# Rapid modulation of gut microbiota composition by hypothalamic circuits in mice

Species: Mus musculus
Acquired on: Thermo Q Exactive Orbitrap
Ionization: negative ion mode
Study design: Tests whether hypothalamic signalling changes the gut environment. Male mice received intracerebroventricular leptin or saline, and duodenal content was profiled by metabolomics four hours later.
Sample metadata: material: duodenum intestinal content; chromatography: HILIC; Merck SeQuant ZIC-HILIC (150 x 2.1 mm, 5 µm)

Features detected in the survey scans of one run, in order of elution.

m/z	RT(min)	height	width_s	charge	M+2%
175.026	21.65	3.8e4	42	-	-
173.966	21.65	3.2e4	13	-	-
210.932	21.70	5.5e4	100	-	-
151.062	21.70	3.7e4	71	-	-
223.046	21.70	2.7e4	77	-	-
102.021	21.76	2.1e5	22	-	-
154.063	21.76	3.5e4	87	-	-
192.034	21.76	3.1e4	48	-	-
126.021	21.81	4.2e4	71	-	-
155.047	21.81	2.9e4	61	-	-
132.068	21.86	4.1e4	29	-	-
91.027	21.92	4.3e5	26	-	-
68.996	21.92	2.7e5	26	-	-
179.904	21.92	3.1e4	22	-	-
194.104	22.02	4.4e4	71	-	-
232.932	22.02	4.3e4	29	-	-
91.991	22.08	7.2e4	32	-	-
209.920	22.08	4.5e4	112	-	-
227.078	22.08	3.2e4	26	-	-
160.042	22.13	3.3e4	61	-	-
90.995	22.18	1.6e5	51	-	-
286.970	22.18	4.9e4	16	-	-
155.875	22.18	4.6e4	206	-	-
118.905	22.24	4.7e4	58	-	-
142.997	22.24	3.3e4	29	-	-
121.031	22.29	1.8e5	941	-	-
182.997	22.29	1.1e5	58	-	-
178.921	22.29	4.9e4	71	-	-
295.228	22.29	4.0e4	71	-	-
214.954	22.29	3.5e4	39	-	-
92.975	22.35	1.6e5	713	-	-
128.879	22.35	4.0e4	190	-	-
248.887	22.35	3.9e4	45	-	-
216.885	22.35	3.8e4	16	-	-
282.941	22.35	3.6e4	19	-	-
113.056	22.40	5.6e4	29	-	-
181.073	22.40	5.5e4	84	-	-
191.862	22.40	4.4e4	157	-	-
292.987	22.40	4.3e4	26	-	-
238.932	22.40	4.2e4	109	-	-
182.898	22.40	3.8e4	90	-	-
137.047	22.40	3.7e4	36	-	-
173.966	22.40	3.4e4	48	-	-
190.019	22.40	3.3e4	32	-	-
159.966	22.40	3.0e4	26	-	-
127.053	22.40	2.9e4	32	-	-
90.981	22.46	4.3e5	61	-	-
157.013	22.46	3.5e5	385	-	-
174.003	22.46	3.2e5	116	-	-
146.940	22.46	2.2e5	446	-	-
162.984	22.46	4.3e4	61	-	-
165.838	22.46	4.3e4	48	-	-
143.072	22.46	3.4e4	58	-	-
239.078	22.51	1.0e5	32	-	-
187.872	22.51	7.5e4	71	-	-
187.853	22.51	6.9e4	42	-	-
132.031	22.51	5.2e4	122	-	-
189.871	22.51	3.9e4	45	-	-
165.042	22.56	1.5e5	29	-	-
125.874	22.56	2.7e4	16	-	-
135.033	22.62	8.4e5	844	-	-
190.929	22.62	6.7e5	639	-	-
118.052	22.62	6.6e5	29	-	-
179.057	22.62	5.7e5	19	-	-
197.809	22.62	4.1e5	13	-	-
91.027	22.62	3.3e5	19	-	-
195.812	22.62	2.7e5	13	-	-
209.067	22.62	2.4e5	22	-	-
130.088	22.62	2.1e5	29	-	-
148.045	22.62	1.9e5	22	-	-
122.026	22.62	1.6e5	215	-	-
224.078	22.62	1.5e5	19	-	-
113.026	22.62	1.5e5	39	-	-
199.806	22.62	1.4e5	13	-	-
187.110	22.62	1.3e5	16	-	-
201.125	22.62	1.3e5	13	-	-
158.083	22.62	1.2e5	19	-	-
219.015	22.62	1.1e5	29	-	-
229.156	22.62	9.0e4	19	-	-
267.072	22.62	7.4e4	16	-	-
187.099	22.62	7.2e4	13	-	-
197.068	22.62	7.0e4	55	-	-
117.057	22.62	6.7e4	174	-	-
326.904	22.62	6.7e4	112	-	-
170.885	22.62	6.3e4	71	-	-
147.031	22.62	5.5e4	26	-	-
132.068	22.62	4.9e4	67	-	-
181.038	22.62	4.8e4	96	-	-
90.911	22.62	4.6e4	58	-	-
156.068	22.62	3.8e4	35	-	-
163.041	22.62	3.5e4	26	-	-
159.067	22.62	3.5e4	26	-	-
161.047	22.67	6.6e5	26	-	-
164.073	22.67	2.2e5	48	-	-
123.063	22.67	1.6e5	22	-	-
258.916	22.67	1.3e5	202	-	-
193.036	22.67	1.1e5	35	-	-
177.041	22.67	8.9e4	32	-	-
199.888	22.67	8.2e4	42	-	-
208.055	22.67	7.4e4	61	-	-
84.944	22.67	5.1e4	129	-	-
151.062	22.67	4.5e4	55	-	-
131.048	22.67	4.5e4	48	-	-
216.885	22.67	4.5e4	19	-	-
185.094	22.67	4.1e4	36	-	-
144.047	22.67	3.9e4	48	-	-
221.903	22.67	3.4e4	16	-	-
227.078	22.67	3.4e4	64	-	-
186.865	22.67	3.1e4	48	-	-
188.934	22.72	6.2e4	77	-	-
299.931	22.72	3.1e4	35	-	-
91.028	22.78	4.6e5	93	-	-
114.991	22.78	4.6e4	87	-	-
130.959	22.88	1.0e5	157	-	-
92.011	22.88	9.8e4	54	-	-
184.903	22.88	2.8e4	32	-	-
171.079	22.94	4.7e4	29	-	-
98.026	22.94	4.4e4	29	-	-
157.972	22.94	2.6e4	52	-	-
75.009	22.99	4.6e5	337	-	-
68.996	22.99	2.9e5	16	-	-
140.037	22.99	5.4e4	157	-	-
316.948	22.99	3.7e4	38	-	-
142.997	22.99	3.6e4	19	-	-
214.892	22.99	2.9e4	26	-	-
182.998	23.04	9.6e4	19	-	-
142.983	23.04	4.7e4	67	-	-
185.846	23.04	4.5e4	48	-	-
228.065	23.04	4.0e4	45	-	-
148.981	23.04	4.0e4	67	-	-
152.997	23.04	3.7e4	19	-	-
159.966	23.04	3.2e4	22	-	-
180.974	23.10	1.8e5	401	-	-
195.812	23.10	1.1e5	22	-	-
88.989	23.10	5.8e4	125	-	-
206.922	23.10	5.4e4	67	-	-
187.099	23.10	5.3e4	67	-	-
265.877	23.10	4.3e4	58	-	-
173.967	23.10	3.8e4	32	-	-
401.899	23.10	2.8e4	32	-	-
163.874	23.15	8.3e4	100	-	-
61.986	23.15	4.6e4	39	-	-
179.904	23.15	4.3e4	35	-	-
175.026	23.15	4.1e4	77	-	-
192.034	23.15	3.1e4	26	-	-
88.005	23.20	5.1e4	22	-	-
164.958	23.20	4.7e4	119	-	-
255.922	23.20	3.6e4	64	-	-
147.971	23.20	2.9e4	29	-	-
91.029	23.26	3.4e5	19	-	-
158.980	23.26	6.6e4	29	-	-
126.021	23.26	4.1e4	55	-	-
255.822	23.31	2.6e5	38	-	-
248.960	23.31	1.2e5	64	-	-
92.929	23.31	7.0e4	183	-	-
317.831	23.31	3.3e4	42	-	-
265.950	23.36	6.2e4	55	-	-
289.902	23.36	5.4e4	145	-	-
130.993	23.36	4.6e4	71	-	-
135.972	23.36	4.0e4	22	-	-
177.907	23.36	4.0e4	64	-	-
188.859	23.36	3.7e4	93	-	-
159.068	23.36	3.5e4	19	-	-
144.047	23.36	3.1e4	22	-	-
182.997	23.42	8.7e4	42	-	-
136.911	23.42	4.4e4	83	-	-
187.935	23.42	4.4e4	71	-	-
210.932	23.42	3.8e4	67	-	-
295.228	23.42	3.5e4	113	-	-
91.028	23.47	4.5e5	32	-	-
90.980	23.47	3.4e5	39	-	-
91.022	23.63	8.4e4	71	-	-
187.872	23.63	5.4e4	42	-	-
125.037	23.63	5.0e4	116	-	-
265.877	23.63	3.0e4	39	-	-
131.047	23.69	4.0e4	23	-	-
98.026	23.74	4.9e4	39	-	-
270.935	23.74	4.8e4	103	-	-
102.021	23.79	2.1e5	13	-	-
116.037	23.79	2.0e5	19	-	-
136.036	23.79	5.0e4	26	-	-
187.853	23.79	4.4e4	23	-	-
192.067	23.79	3.8e4	45	-	-
182.901	23.79	3.4e4	29	-	-
193.855	23.79	3.0e4	45	-	-
68.996	23.85	3.2e5	58	-	-
209.920	23.85	1.2e5	68	-	-
187.110	23.85	7.6e4	55	-	-
228.905	23.85	7.4e4	51	-	-
313.239	23.85	6.7e4	138	-	-
136.896	23.85	6.6e4	61	-	-
82.947	23.85	4.2e4	170	-	-
171.079	23.85	3.9e4	116	-	-
244.896	23.85	3.5e4	13	-	-
189.871	23.85	3.4e4	23	-	-
192.930	23.90	4.5e5	48	-	-
179.057	23.90	4.2e5	13	-	-
101.026	23.90	3.7e5	16	-	-
209.067	23.90	2.2e5	16	-	-
165.042	23.90	2.0e5	16	-	-
